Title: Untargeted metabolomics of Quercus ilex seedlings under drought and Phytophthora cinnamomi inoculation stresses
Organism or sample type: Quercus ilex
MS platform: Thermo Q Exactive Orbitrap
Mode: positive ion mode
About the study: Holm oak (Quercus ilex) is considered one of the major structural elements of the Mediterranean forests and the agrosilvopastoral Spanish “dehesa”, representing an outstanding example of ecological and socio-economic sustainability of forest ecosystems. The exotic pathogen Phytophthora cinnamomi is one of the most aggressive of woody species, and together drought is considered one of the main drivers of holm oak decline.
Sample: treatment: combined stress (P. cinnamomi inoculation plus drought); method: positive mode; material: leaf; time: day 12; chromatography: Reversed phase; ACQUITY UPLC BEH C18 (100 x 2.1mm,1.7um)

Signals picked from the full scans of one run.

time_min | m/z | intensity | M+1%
4.01 | 467.1883 | 4.9e6 | -
4.01 | 521.1835 | 3.4e6 | 23
4.01 | 477.0998 | 3.0e6 | 22
4.01 | 281.1469 | 2.9e6 | -
4.01 | 194.1022 | 2.4e6 | -
4.01 | 177.0755 | 2.4e6 | -
4.01 | 259.1650 | 2.3e6 | -
4.01 | 462.2328 | 2.2e6 | -
4.01 | 267.0861 | 1.5e6 | -
4.01 | 472.1444 | 1.4e6 | -
4.01 | 449.1622 | 1.2e6 | -
4.01 | 247.1326 | 1.0e6 | -
4.02 | 503.2093 | 2.9e6 | 25
4.02 | 481.2273 | 1.1e6 | -
4.02 | 404.1335 | 1.0e6 | -
4.04 | 731.1600 | 5.0e6 | 41
4.04 | 344.1336 | 3.7e6 | -
4.04 | 441.0811 | 2.9e6 | -
4.04 | 167.0675 | 1.8e6 | -
4.04 | 371.1308 | 1.4e6 | -
4.04 | 207.0986 | 1.2e6 | -
4.04 | 403.1570 | 9.7e5 | -
4.05 | 135.1166 | 9.1e6 | 10
4.05 | 185.0807 | 6.4e6 | -
4.05 | 216.0878 | 3.9e6 | -
4.05 | 581.1649 | 2.4e6 | -
4.05 | 305.1568 | 2.1e6 | 15
4.05 | 347.1333 | 1.5e6 | -
4.05 | 501.1572 | 1.3e6 | -
4.05 | 227.0911 | 1.3e6 | -
4.05 | 171.1377 | 1.2e6 | -
4.05 | 283.1749 | 1.1e6 | -
4.05 | 451.1218 | 1.1e6 | 26
4.06 | 231.1126 | 4.8e6 | -
4.06 | 439.1218 | 4.3e6 | 20
4.06 | 259.1174 | 3.9e6 | -
4.06 | 421.1124 | 2.5e6 | -
4.06 | 317.1017 | 2.2e6 | 19
4.06 | 304.1752 | 1.8e6 | -
4.06 | 199.0939 | 1.7e6 | -
4.06 | 461.1048 | 1.7e6 | -
4.06 | 349.0891 | 1.5e6 | -
4.06 | 310.1469 | 1.3e6 | -
4.06 | 300.2014 | 9.4e5 | -
4.08 | 147.0439 | 2.3e6 | -
4.08 | 167.0702 | 2.0e6 | -
4.08 | 261.0867 | 1.3e6 | -
4.08 | 474.2177 | 1.2e6 | -
4.08 | 309.0965 | 1.1e6 | -
4.08 | 457.1910 | 1.0e6 | -
4.08 | 239.0886 | 9.4e5 | -
4.09 | 351.1547 | 5.4e6 | -
4.09 | 521.1835 | 5.3e6 | 17
4.09 | 227.1249 | 2.7e6 | -
4.09 | 371.1672 | 2.4e6 | -
4.09 | 373.1828 | 1.6e6 | -
4.09 | 187.1326 | 1.1e6 | -
4.09 | 455.1332 | 9.7e5 | -
4.11 | 209.1534 | 4.3e6 | 15
4.11 | 193.0859 | 3.8e6 | -
4.11 | 429.2089 | 3.1e6 | -
4.11 | 395.1307 | 2.8e6 | -
4.11 | 307.0921 | 2.8e6 | 16
4.11 | 227.1638 | 2.4e6 | -
4.11 | 232.1904 | 1.7e6 | -
4.11 | 434.1651 | 1.6e6 | -
4.11 | 649.2120 | 1.6e6 | 38
4.11 | 537.1781 | 1.1e6 | -
4.11 | 399.1276 | 9.5e5 | -
4.12 | 204.1592 | 4.0e6 | 9
4.12 | 221.0781 | 2.2e6 | -
4.12 | 181.0859 | 1.5e6 | -
4.12 | 391.1570 | 1.5e6 | -
4.12 | 271.1148 | 1.3e6 | -
4.12 | 357.1174 | 1.1e6 | -
4.13 | 93.0697 | 7.2e6 | 7
4.13 | 151.1115 | 7.1e6 | 10
4.13 | 123.1166 | 4.5e6 | -
4.13 | 225.1230 | 4.1e6 | -
4.13 | 133.1010 | 3.4e6 | 11
4.13 | 95.0853 | 2.5e6 | -
4.13 | 293.0288 | 2.1e6 | -
4.13 | 184.0966 | 2.0e6 | -
4.13 | 271.0850 | 1.5e6 | -
4.13 | 169.0857 | 1.3e6 | -
4.13 | 183.1377 | 1.3e6 | -
4.15 | 129.0544 | 3.6e6 | -
4.15 | 438.1024 | 2.6e6 | -
4.15 | 731.1597 | 2.1e6 | 45
4.15 | 275.0910 | 1.7e6 | -
4.15 | 279.1200 | 1.6e6 | -
4.15 | 404.1702 | 1.5e6 | 31
4.15 | 421.1676 | 1.4e6 | -
4.15 | 384.1438 | 1.2e6 | -
4.15 | 232.1540 | 9.4e5 | -
4.16 | 349.0911 | 1.9e6 | 19
4.16 | 221.1169 | 1.7e6 | -
4.16 | 482.1652 | 1.7e6 | -
4.16 | 551.1726 | 1.7e6 | -
4.16 | 409.1826 | 1.4e6 | -
4.16 | 375.1257 | 9.5e5 | -
4.17 | 319.1497 | 6.1e6 | -
4.17 | 182.0809 | 4.4e6 | -
4.17 | 501.1572 | 3.9e6 | 20
4.17 | 140.0704 | 3.4e6 | -
4.17 | 426.2328 | 3.1e6 | -
4.17 | 249.1330 | 2.7e6 | -
4.17 | 449.1625 | 2.6e6 | -
4.17 | 496.2018 | 2.5e6 | -
4.17 | 347.1807 | 2.3e6 | -
4.17 | 219.1224 | 2.2e6 | -
4.17 | 127.0751 | 1.8e6 | -
4.17 | 284.1126 | 1.8e6 | -
4.17 | 206.0800 | 1.5e6 | -
4.17 | 163.0598 | 1.5e6 | -
4.17 | 201.1120 | 1.4e6 | -
4.17 | 381.1751 | 1.1e6 | -
4.17 | 347.1330 | 1.0e6 | -
4.17 | 434.0864 | 9.7e5 | 32
4.19 | 219.0626 | 5.4e6 | -
4.19 | 156.1017 | 3.2e6 | -
4.19 | 209.0442 | 2.4e6 | -
4.19 | 213.1120 | 2.3e6 | 12
4.19 | 183.1014 | 1.8e6 | -
4.19 | 195.1017 | 1.2e6 | -
4.20 | 325.1253 | 3.2e6 | -
4.20 | 391.1571 | 1.6e6 | -
4.20 | 303.1435 | 1.5e6 | -
4.20 | 375.1071 | 1.1e6 | 18
4.21 | 317.1205 | 8.5e6 | 13
4.21 | 147.0439 | 5.3e6 | 10
4.21 | 312.1650 | 2.9e6 | -
4.21 | 357.1152 | 2.7e6 | -
4.21 | 179.0700 | 2.4e6 | -
4.21 | 371.1672 | 1.5e6 | 18
4.21 | 307.0838 | 1.1e6 | -
4.23 | 372.2012 | 6.0e6 | -
4.23 | 385.2805 | 5.9e6 | -
4.23 | 483.1467 | 5.3e6 | -
4.23 | 107.0490 | 3.0e6 | -
4.23 | 495.1467 | 2.3e6 | 22
4.23 | 91.0388 | 2.1e6 | -
4.23 | 265.1044 | 2.0e6 | -
4.23 | 309.0966 | 1.5e6 | -
4.23 | 243.1225 | 1.3e6 | -
4.23 | 331.0840 | 1.1e6 | -
4.23 | 461.1647 | 1.1e6 | -
4.23 | 419.1157 | 1.0e6 | -
4.24 | 289.0704 | 9.5e6 | 18
4.24 | 503.2092 | 5.0e6 | 21
4.24 | 601.1309 | 3.6e6 | 32
4.24 | 339.2751 | 1.9e6 | -
4.24 | 389.1778 | 1.8e6 | -
4.24 | 481.2272 | 1.1e6 | -
4.24 | 345.1542 | 1.0e6 | 23
4.24 | 271.0596 | 9.9e5 | -
4.26 | 403.1019 | 9.4e6 | 22
4.26 | 405.1362 | 3.9e6 | 15
4.26 | 227.1257 | 3.4e6 | 9
4.26 | 385.1465 | 1.7e6 | -
4.26 | 411.1256 | 1.7e6 | -
4.26 | 425.0837 | 1.0e6 | -
4.26 | 577.1333 | 1.0e6 | 43
4.27 | 367.1019 | 2.2e6 | -
4.27 | 346.1280 | 1.8e6 | -
4.27 | 532.2594 | 1.1e6 | -
4.27 | 385.1123 | 9.2e5 | -
4.28 | 504.2281 | 6.7e6 | 20
4.28 | 173.0285 | 4.4e6 | -
4.28 | 469.1909 | 2.6e6 | -
4.28 | 237.0730 | 2.5e6 | -
4.28 | 167.1428 | 2.4e6 | -
4.28 | 263.0779 | 2.4e6 | 26
4.28 | 363.1433 | 2.1e6 | -
4.28 | 438.1388 | 1.7e6 | -
4.28 | 393.1534 | 1.5e6 | -
4.28 | 193.0862 | 1.5e6 | -
4.28 | 131.0490 | 1.4e6 | -
4.28 | 151.0751 | 1.1e6 | -
4.30 | 386.1593 | 6.0e6 | -
4.30 | 449.1622 | 1.9e6 | -
4.30 | 323.1961 | 1.1e6 | -
4.31 | 387.1281 | 8.6e6 | 19
4.31 | 409.1100 | 5.0e6 | 17
4.31 | 404.1548 | 3.9e6 | 20
4.31 | 425.1412 | 3.8e6 | -
4.31 | 313.0679 | 2.6e6 | -
4.31 | 420.1858 | 2.2e6 | -
4.31 | 499.2015 | 2.2e6 | -
4.31 | 193.0831 | 2.1e6 | -
4.31 | 358.1491 | 1.9e6 | -
4.31 | 227.0911 | 1.8e6 | -
4.31 | 516.2281 | 1.8e6 | -
4.31 | 269.1017 | 1.5e6 | -
4.31 | 432.1857 | 1.3e6 | -
4.31 | 225.1092 | 1.2e6 | -
4.31 | 149.1170 | 1.1e6 | -
4.31 | 195.0652 | 9.3e5 | -
4.31 | 188.1278 | 9.3e5 | -
4.32 | 171.0986 | 5.2e6 | -
